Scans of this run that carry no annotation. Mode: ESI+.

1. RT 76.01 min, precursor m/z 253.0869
data:
  100.112: 9
  108.926: 67
  109.101: 4
  116.968: 8
  126.937: 15
  132.962: 23
  150.973: 5
  168.983: 100
  195.035: 8
  211.030: 16

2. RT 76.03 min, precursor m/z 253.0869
data:
  168.980: 8
  179.069: 3
  192.997: 16
  194.992: 25
  197.141: 4
  207.201: 6
  210.974: 100
  217.132: 11
  235.141: 58
  236.225: 5

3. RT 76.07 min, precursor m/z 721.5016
data:
  184.029: 29
  591.465: 14
  597.529: 12
  659.110: 13
  661.534: 40
  663.610: 21
  664.658: 10
  702.699: 16
  703.718: 100
  704.689: 12

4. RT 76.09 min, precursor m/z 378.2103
data:
  99.051: 13
  100.113: 23
  113.063: 13
  122.973: 15
  318.243: 23
  333.326: 16
  341.925: 16
  359.345: 16
  360.343: 100
  361.232: 56

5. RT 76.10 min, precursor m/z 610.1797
data:
  149.044: 48
  221.083: 55
  239.094: 24
  281.050: 34
  285.008: 100
  299.060: 42
  344.976: 15
  355.068: 93
  400.983: 23
  418.994: 16

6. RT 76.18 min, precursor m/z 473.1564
data:
  100.112: 4
  103.075: 6
  116.967: 20
  134.978: 2
  195.035: 100
  237.082: 31
  361.155: 5
  417.216: 5

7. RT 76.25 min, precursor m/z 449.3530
data:
  99.119: 25
  141.065: 91
  142.105: 67
  143.178: 17
  289.224: 47
  290.200: 92
  291.158: 100
  308.233: 27
  309.205: 28
  431.354: 89

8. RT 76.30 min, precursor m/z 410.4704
data:
  100.136: 25
  123.130: 9
  164.127: 7
  217.063: 25
  350.337: 30
  369.258: 10
  374.395: 14
  375.310: 10
  392.350: 100
  393.297: 65

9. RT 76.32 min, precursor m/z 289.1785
data:
  106.080: 54
  107.132: 29
  224.991: 7
  229.039: 52
  230.064: 10
  231.128: 10
  247.219: 16
  253.202: 13
  271.269: 100
  272.243: 24

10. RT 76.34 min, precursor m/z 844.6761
data:
  184.020: 100
  185.136: 5
  573.498: 3
  659.785: 6
  768.656: 2
  784.980: 5
  800.845: 2
  826.027: 4
  826.847: 31
  827.895: 9

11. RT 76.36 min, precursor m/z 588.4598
data:
  142.056: 30
  489.418: 8
  511.438: 7
  525.473: 9
  528.344: 14
  543.580: 8
  552.582: 8
  553.497: 8
  570.424: 100
  571.438: 38

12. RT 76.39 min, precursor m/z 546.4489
data:
  447.287: 100
  448.271: 3
  511.192: 4
  528.344: 11
  529.435: 20

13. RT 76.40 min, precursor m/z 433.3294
data:
  85.100: 30
  127.019: 51
  141.032: 64
  148.947: 20
  275.056: 96
  289.080: 100
  293.121: 27
  307.146: 23
  320.876: 31
  322.868: 25

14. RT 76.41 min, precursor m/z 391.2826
data:
  113.064: 33
  148.992: 100
  167.020: 19
  233.181: 2
  261.034: 21
  279.099: 100
  279.720: 6
  373.301: 13
  374.276: 2

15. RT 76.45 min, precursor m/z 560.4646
data:
  430.201: 11
  461.318: 92
  484.304: 9
  500.465: 12
  502.468: 13
  516.676: 11
  524.580: 10
  542.438: 100
  543.361: 50
  551.576: 15

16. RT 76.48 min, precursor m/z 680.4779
data:
  100.112: 87
  123.080: 7
  494.253: 19
  512.262: 15
  549.312: 15
  550.313: 81
  568.327: 8
  605.376: 10
  606.376: 100
  662.438: 29

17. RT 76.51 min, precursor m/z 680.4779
data:
  563.463: 4
  606.501: 8
  617.614: 5
  620.383: 5
  622.289: 10
  624.410: 29
  644.587: 8
  645.647: 5
  662.476: 100
  663.485: 26

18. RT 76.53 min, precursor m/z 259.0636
data:
  157.052: 8
  183.085: 11
  199.150: 36
  201.111: 12
  203.261: 13
  215.254: 8
  217.152: 21
  231.228: 19
  241.167: 100
  242.168: 34

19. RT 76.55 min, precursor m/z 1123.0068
data:
  821.833: 52
  1061.108: 16
  1062.428: 9
  1063.450: 16
  1064.826: 20
  1080.271: 12
  1087.122: 17
  1104.257: 31
  1105.224: 86
  1106.175: 100

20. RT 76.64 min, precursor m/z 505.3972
data:
  415.085: 6
  431.335: 9
  445.270: 14
  447.362: 18
  459.470: 12
  460.394: 8
  486.798: 11
  487.441: 100
  488.403: 28
  497.217: 6

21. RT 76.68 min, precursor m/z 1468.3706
data:
  602.517: 14
  625.865: 30
  901.782: 14
  1158.310: 15
  1166.208: 14
  1240.644: 15
  1412.763: 15
  1425.497: 16
  1450.411: 36
  1451.623: 100

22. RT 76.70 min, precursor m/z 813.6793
data:
  183.996: 100
  628.670: 17
  753.690: 3
  754.714: 2
  755.713: 3
  794.875: 5
  795.780: 32

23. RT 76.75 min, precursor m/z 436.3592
data:
  100.115: 77
  323.091: 6
  325.009: 5
  337.365: 4
  376.359: 4
  378.367: 3
  391.299: 100
  417.399: 4
  418.387: 30
  419.436: 8

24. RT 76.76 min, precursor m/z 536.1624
data:
  100.112: 11
  149.044: 54
  167.055: 12
  221.083: 11
  223.062: 11
  281.050: 74
  299.061: 100
  344.975: 22
  359.027: 17
  415.035: 45

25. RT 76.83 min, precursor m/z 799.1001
data:
  184.079: 28
  524.473: 16
  657.642: 22
  711.519: 14
  739.632: 84
  740.698: 50
  741.690: 13
  755.703: 17
  780.763: 77
  781.794: 100

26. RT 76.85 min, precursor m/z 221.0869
data:
  90.952: 2
  102.952: 4
  104.968: 9
  116.968: 6
  118.983: 75
  132.999: 5
  136.994: 2
  161.030: 50
  179.040: 17
  221.087: 100

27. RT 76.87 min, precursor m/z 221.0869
data:
  113.103: 7
  147.069: 7
  161.081: 31
  163.120: 30
  165.095: 13
  175.201: 16
  179.154: 12
  193.168: 11
  203.110: 100
  204.127: 9

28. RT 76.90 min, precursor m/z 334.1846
data:
  97.098: 40
  101.131: 26
  111.061: 22
  113.058: 38
  115.012: 21
  169.119: 34
  171.087: 45
  299.172: 26
  316.195: 100
  317.153: 98

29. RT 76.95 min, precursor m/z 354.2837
data:
  103.043: 100
  175.033: 70
  336.373: 8
  337.212: 31

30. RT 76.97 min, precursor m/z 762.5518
data:
  100.112: 51
  124.999: 5
  184.072: 100
  185.076: 3
  495.263: 13
  551.325: 7

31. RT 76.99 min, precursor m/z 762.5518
data:
  184.023: 37
  577.533: 4
  607.356: 10
  663.494: 100
  664.332: 2
  743.707: 4
  744.724: 9
  745.723: 3

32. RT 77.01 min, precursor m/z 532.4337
data:
  433.292: 49
  455.241: 5
  472.403: 8
  473.536: 10
  474.385: 13
  487.473: 5
  497.259: 11
  514.403: 50
  515.373: 100
  516.330: 7

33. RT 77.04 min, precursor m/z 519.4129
data:
  420.402: 10
  459.315: 21
  461.342: 20
  473.709: 12
  474.418: 9
  483.461: 16
  500.498: 11
  501.501: 100
  502.368: 17
  503.205: 14

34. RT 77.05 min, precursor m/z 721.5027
data:
  100.112: 6
  184.072: 100
  185.076: 17
  211.262: 2
  226.030: 2
  258.313: 2
  297.034: 2
  314.129: 2
  588.511: 3
  654.513: 2

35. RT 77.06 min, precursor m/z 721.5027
data:
  184.011: 57
  591.429: 23
  633.493: 20
  645.599: 22
  647.536: 22
  661.505: 82
  685.492: 21
  702.986: 58
  703.718: 100
  704.776: 19

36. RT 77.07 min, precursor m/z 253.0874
data:
  100.112: 7
  108.926: 75
  109.101: 4
  116.968: 11
  126.937: 13
  132.962: 23
  150.973: 5
  168.983: 100
  195.035: 8
  211.030: 19

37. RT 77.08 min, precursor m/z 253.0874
data:
  168.996: 10
  193.071: 20
  195.020: 20
  207.162: 7
  210.997: 100
  211.774: 4
  217.220: 9
  225.260: 3
  235.181: 58
  236.250: 3

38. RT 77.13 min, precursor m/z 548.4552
data:
  305.098: 17
  448.373: 23
  449.428: 62
  475.501: 22
  488.400: 14
  489.525: 14
  490.439: 19
  529.577: 15
  530.436: 100
  531.406: 73

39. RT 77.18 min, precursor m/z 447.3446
data:
  85.110: 23
  99.119: 17
  141.111: 87
  149.038: 7
  289.173: 100
  307.222: 36

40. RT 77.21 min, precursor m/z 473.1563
data:
  100.112: 4
  103.075: 10
  116.968: 39
  123.041: 2
  134.978: 3
  195.035: 100
  237.082: 11
  305.093: 4
  361.155: 7
  417.217: 4

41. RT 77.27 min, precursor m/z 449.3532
data:
  85.104: 29
  141.074: 63
  142.102: 56
  143.100: 18
  289.155: 49
  290.165: 87
  291.154: 100
  308.180: 29
  309.186: 39
  431.351: 75

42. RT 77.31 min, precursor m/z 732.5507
data:
  184.014: 100
  591.774: 3
  672.587: 4
  674.633: 3
  696.774: 2
  714.067: 4
  714.922: 17
  715.662: 8

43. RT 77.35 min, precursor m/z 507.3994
data:
  447.393: 15
  448.477: 15
  449.360: 10
  450.003: 9
  461.450: 19
  462.404: 100
  471.546: 12
  488.481: 9
  489.487: 90
  490.439: 14

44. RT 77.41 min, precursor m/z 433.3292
data:
  85.119: 32
  127.067: 58
  141.048: 67
  275.083: 100
  289.142: 80
  293.137: 33
  307.154: 26
  320.931: 35
  322.934: 31
  415.315: 24

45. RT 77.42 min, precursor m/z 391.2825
data:
  113.050: 30
  148.985: 93
  166.942: 22
  233.178: 2
  259.824: 2
  261.006: 19
  279.124: 100
  373.286: 11

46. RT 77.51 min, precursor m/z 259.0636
data:
  161.136: 13
  175.137: 16
  199.179: 35
  203.207: 16
  213.141: 32
  217.128: 34
  227.243: 24
  240.183: 17
  241.218: 100
  242.165: 66

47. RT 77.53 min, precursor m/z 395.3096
data:
  123.106: 8
  137.169: 8
  151.052: 15
  193.222: 10
  335.323: 22
  337.339: 13
  349.326: 9
  359.366: 23
  377.284: 100
  378.282: 18

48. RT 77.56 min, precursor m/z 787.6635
data:
  183.990: 100
  185.001: 3
  727.519: 8
  728.728: 3
  729.632: 3
  742.018: 3
  751.712: 4
  755.742: 3
  769.554: 53
  770.311: 6

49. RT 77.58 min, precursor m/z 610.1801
data:
  149.044: 44
  221.083: 56
  239.094: 29
  281.050: 32
  283.262: 18
  285.008: 94
  299.060: 46
  344.975: 16
  355.068: 100
  400.983: 28

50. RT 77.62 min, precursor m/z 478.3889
data:
  379.189: 4
  418.362: 4
  420.312: 4
  432.653: 7
  433.338: 100
  442.393: 3
  443.311: 3
  460.398: 31
  461.370: 9
  478.391: 27

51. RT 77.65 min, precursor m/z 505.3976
data:
  211.107: 9
  283.113: 8
  335.344: 7
  417.206: 13
  445.100: 24
  447.154: 21
  459.512: 10
  486.447: 15
  487.520: 100
  488.538: 21

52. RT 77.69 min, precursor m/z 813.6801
data:
  184.015: 100
  184.884: 2
  628.004: 3
  628.623: 15
  753.668: 4
  795.697: 29
  796.740: 4

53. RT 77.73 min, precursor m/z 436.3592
data:
  100.081: 83
  323.008: 3
  324.075: 4
  324.949: 6
  376.317: 4
  378.372: 5
  391.307: 100
  417.514: 5
  418.356: 31
  419.327: 10

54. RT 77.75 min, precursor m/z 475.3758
data:
  155.103: 13
  239.086: 14
  289.192: 24
  303.135: 18
  307.180: 14
  317.260: 17
  417.338: 14
  419.266: 100
  457.408: 80
  458.441: 12

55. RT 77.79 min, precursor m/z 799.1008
data:
  184.035: 38
  605.085: 16
  657.593: 26
  738.934: 15
  739.617: 100
  740.663: 45
  755.683: 21
  780.890: 60
  781.765: 84
  782.817: 16

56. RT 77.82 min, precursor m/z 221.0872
data:
  90.952: 1
  102.952: 2
  104.968: 7
  116.968: 4
  118.983: 58
  132.999: 3
  136.994: 2
  161.030: 42
  179.040: 14
  221.087: 100

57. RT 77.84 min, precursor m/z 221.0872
data:
  151.151: 8
  161.043: 45
  163.166: 8
  165.136: 16
  175.103: 36
  177.108: 7
  179.095: 17
  193.165: 20
  203.136: 100
  204.097: 14

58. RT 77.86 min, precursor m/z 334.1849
data:
  97.080: 55
  101.055: 48
  113.109: 29
  115.075: 30
  123.087: 28
  171.050: 65
  274.260: 26
  299.221: 43
  316.306: 92
  317.138: 100

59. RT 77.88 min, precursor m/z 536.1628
data:
  149.044: 58
  167.054: 13
  221.083: 12
  223.062: 11
  281.050: 76
  299.060: 100
  341.016: 12
  344.975: 25
  359.027: 17
  415.034: 47

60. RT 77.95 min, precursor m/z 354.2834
data:
  103.065: 100
  175.040: 67
  336.419: 8
  337.253: 28

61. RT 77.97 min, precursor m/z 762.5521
data:
  100.112: 50
  124.999: 5
  184.072: 100
  185.076: 3
  439.201: 2
  495.263: 12
  551.325: 7

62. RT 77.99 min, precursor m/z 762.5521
data:
  184.018: 35
  577.566: 4
  607.440: 10
  663.494: 100
  664.553: 4
  743.768: 2
  744.769: 6
  745.756: 3

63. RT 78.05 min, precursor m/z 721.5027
data:
  183.980: 49
  485.347: 13
  537.460: 13
  591.408: 13
  597.455: 11
  661.541: 46
  663.562: 20
  664.619: 16
  703.463: 100
  704.467: 18

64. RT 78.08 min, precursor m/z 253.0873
data:
  100.112: 7
  108.926: 67
  109.101: 4
  116.968: 9
  126.937: 14
  132.962: 20
  150.973: 5
  168.983: 100
  195.035: 8
  211.030: 18

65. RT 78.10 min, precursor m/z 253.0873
data:
  169.003: 8
  175.170: 3
  179.129: 4
  193.051: 17
  194.996: 24
  197.101: 4
  207.164: 7
  210.960: 100
  217.217: 11
  235.144: 55

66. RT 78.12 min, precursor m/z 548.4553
data:
  306.185: 13
  448.470: 12
  449.417: 58
  475.528: 16
  488.400: 13
  490.074: 29
  513.564: 13
  529.610: 14
  530.509: 100
  531.481: 45

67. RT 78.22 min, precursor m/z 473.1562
data:
  100.112: 4
  103.075: 11
  116.968: 43
  134.978: 3
  195.035: 100
  209.076: 3
  237.082: 9
  305.091: 5
  361.157: 7
  417.220: 4

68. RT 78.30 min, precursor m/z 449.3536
data:
  85.080: 29
  99.132: 27
  141.088: 71
  142.059: 72
  289.136: 46
  290.143: 86
  291.089: 100
  308.149: 31
  309.138: 39
  431.265: 75

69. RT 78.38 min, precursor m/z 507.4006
data:
  419.341: 7
  447.301: 12
  448.307: 8
  449.285: 9
  450.067: 17
  461.326: 13
  462.347: 100
  471.525: 8
  489.415: 69
  490.416: 10

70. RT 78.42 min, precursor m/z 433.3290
data:
  85.075: 30
  127.024: 53
  141.046: 62
  275.039: 97
  289.061: 100
  293.092: 32
  307.144: 25
  320.860: 37
  322.884: 30
  415.312: 20

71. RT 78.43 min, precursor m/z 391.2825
data:
  113.042: 31
  148.960: 95
  166.973: 22
  260.981: 22
  279.092: 100
  279.935: 3
  289.122: 3
  373.267: 14

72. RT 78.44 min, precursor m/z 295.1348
data:
  123.002: 6
  137.113: 5
  149.076: 5
  179.133: 4
  235.207: 12
  237.028: 100
  253.105: 6
  259.139: 10
  267.213: 4
  277.169: 60

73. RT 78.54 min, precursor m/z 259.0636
data:
  185.141: 19
  187.156: 7
  189.236: 8
  199.159: 30
  201.771: 9
  203.207: 23
  215.181: 8
  217.013: 43
  241.161: 100
  242.127: 31

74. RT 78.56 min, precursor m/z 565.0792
data:
  309.327: 10
  371.109: 100
  477.269: 9
  504.395: 11
  505.390: 21
  507.481: 10
  529.477: 11
  546.501: 46
  547.447: 64
  548.445: 21

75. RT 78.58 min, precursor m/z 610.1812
data:
  149.044: 45
  221.083: 57
  239.094: 25
  281.050: 31
  283.262: 23
  285.008: 100
  299.060: 48
  344.975: 17
  355.068: 95
  400.983: 26

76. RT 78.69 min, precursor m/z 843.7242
data:
  183.986: 100
  184.932: 7
  393.061: 4
  658.678: 7
  758.729: 7
  783.652: 13
  785.629: 5
  807.802: 5
  825.721: 73
  826.721: 10

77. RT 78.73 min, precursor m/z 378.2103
data:
  99.105: 16
  100.045: 18
  318.242: 31
  319.130: 16
  320.119: 16
  334.966: 15
  343.281: 17
  359.345: 19
  360.232: 100
  361.309: 54

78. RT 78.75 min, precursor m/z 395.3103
data:
  109.141: 9
  125.110: 9
  151.096: 10
  165.158: 9
  233.240: 9
  335.224: 25
  337.292: 9
  359.372: 19
  377.323: 100
  378.256: 9

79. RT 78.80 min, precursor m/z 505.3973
data:
  445.423: 37
  446.764: 21
  447.439: 24
  459.471: 8
  469.393: 10
  470.263: 8
  486.511: 12
  487.538: 100
  488.457: 21
  496.766: 9

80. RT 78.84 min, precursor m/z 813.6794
data:
  183.951: 100
  627.487: 2
  628.567: 17
  753.686: 4
  754.709: 4
  795.069: 5
  795.760: 31
  796.850: 2

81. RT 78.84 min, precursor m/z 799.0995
data:
  100.111: 13
  146.981: 19
  164.008: 8
  184.072: 100
  314.922: 11
  427.060: 8
  428.067: 11
  429.063: 43
  739.561: 14
  740.554: 8

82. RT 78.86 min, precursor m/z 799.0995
data:
  184.061: 18
  429.211: 14
  657.634: 17
  738.599: 13
  739.629: 100
  740.714: 41
  755.668: 16
  756.649: 14
  780.763: 37
  781.830: 45

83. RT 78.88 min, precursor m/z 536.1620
data:
  149.044: 59
  167.055: 14
  221.083: 13
  223.063: 10
  281.050: 76
  299.060: 100
  341.017: 9
  344.975: 25
  359.027: 16
  415.035: 38

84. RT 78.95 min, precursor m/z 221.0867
data:
  102.952: 1
  104.968: 3
  116.968: 2
  118.983: 33
  132.999: 2
  136.994: 1
  160.926: 2
  161.030: 28
  179.040: 9
  221.087: 100

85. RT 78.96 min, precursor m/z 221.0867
data:
  109.144: 9
  123.012: 9
  137.029: 13
  161.111: 23
  163.127: 17
  165.043: 13
  175.175: 18
  179.139: 17
  193.036: 18
  203.062: 100

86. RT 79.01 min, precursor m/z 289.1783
data:
  88.107: 15
  106.127: 35
  227.277: 10
  228.269: 15
  229.076: 46
  230.048: 12
  247.108: 14
  253.175: 11
  271.177: 100
  272.173: 18

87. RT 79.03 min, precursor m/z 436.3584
data:
  100.106: 59
  323.024: 3
  323.949: 4
  324.947: 6
  376.268: 6
  377.321: 5
  378.369: 3
  391.329: 100
  418.359: 25
  419.332: 14

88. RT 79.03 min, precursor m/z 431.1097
data:
  98.984: 100
  100.111: 2
  208.952: 35
  210.949: 18
  316.924: 7
  318.920: 3
  320.918: 6
  343.014: 3
  361.024: 6

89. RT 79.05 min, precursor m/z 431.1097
data:
  209.011: 8
  237.035: 44
  318.877: 46
  320.882: 100
  321.751: 6
  343.091: 17
  371.247: 8
  412.431: 8
  413.405: 26
  414.347: 6

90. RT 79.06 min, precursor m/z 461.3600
data:
  100.112: 12
  149.023: 100
  181.083: 4
  253.141: 3
  255.118: 8
  269.134: 3
  280.991: 3
  329.153: 3
  387.170: 9
  389.248: 4

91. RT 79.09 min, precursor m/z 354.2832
data:
  103.084: 100
  175.046: 71
  336.354: 7
  337.215: 31

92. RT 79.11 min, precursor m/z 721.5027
data:
  100.111: 4
  124.999: 3
  168.978: 2
  184.072: 100
  185.076: 13
  191.007: 2
  429.988: 2

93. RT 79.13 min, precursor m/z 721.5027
data:
  184.046: 63
  591.552: 23
  623.755: 13
  647.543: 22
  661.553: 66
  663.588: 20
  686.765: 14
  702.806: 19
  703.627: 100
  704.649: 31

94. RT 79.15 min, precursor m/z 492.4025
data:
  433.427: 3
  447.457: 15
  448.370: 100
  449.045: 4
  475.366: 13

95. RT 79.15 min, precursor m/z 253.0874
data:
  100.112: 9
  108.926: 67
  116.968: 10
  126.936: 14
  132.962: 21
  149.132: 4
  150.973: 5
  168.983: 100
  195.035: 9
  211.030: 19

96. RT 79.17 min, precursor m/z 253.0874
data:
  111.146: 3
  141.117: 3
  169.031: 8
  175.084: 3
  193.023: 15
  195.014: 23
  210.997: 100
  217.241: 11
  235.169: 55
  236.119: 3

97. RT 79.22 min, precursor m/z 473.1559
data:
  103.075: 10
  116.967: 41
  123.041: 4
  195.035: 100
  237.082: 10
  255.118: 3
  267.121: 5
  305.095: 5
  361.156: 7
  417.217: 4

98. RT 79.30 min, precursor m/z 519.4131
data:
  431.352: 8
  445.274: 10
  459.315: 18
  461.308: 22
  473.567: 9
  483.463: 10
  500.451: 8
  501.438: 100
  502.374: 17
  503.223: 8

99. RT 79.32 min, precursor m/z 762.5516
data:
  183.967: 37
  184.848: 2
  577.578: 3
  607.414: 7
  621.563: 2
  663.460: 100
  664.360: 2
  743.954: 3
  744.817: 4
  745.643: 2

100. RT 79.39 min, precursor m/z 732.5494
data:
  184.011: 100
  591.689: 3
  672.576: 3
  696.648: 3
  714.079: 4
  714.780: 12
  715.635: 9

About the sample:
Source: Mus musculus
Mass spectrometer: LTQ Orbitrap Velos Pro
Preparation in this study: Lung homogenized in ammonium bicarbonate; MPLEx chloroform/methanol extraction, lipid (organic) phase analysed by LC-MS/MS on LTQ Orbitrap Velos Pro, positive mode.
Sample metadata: method: lipidomics LC-MS/MS positive mode, LTQ Orbitrap Velos Pro; material: lung; time: 7 days
Project: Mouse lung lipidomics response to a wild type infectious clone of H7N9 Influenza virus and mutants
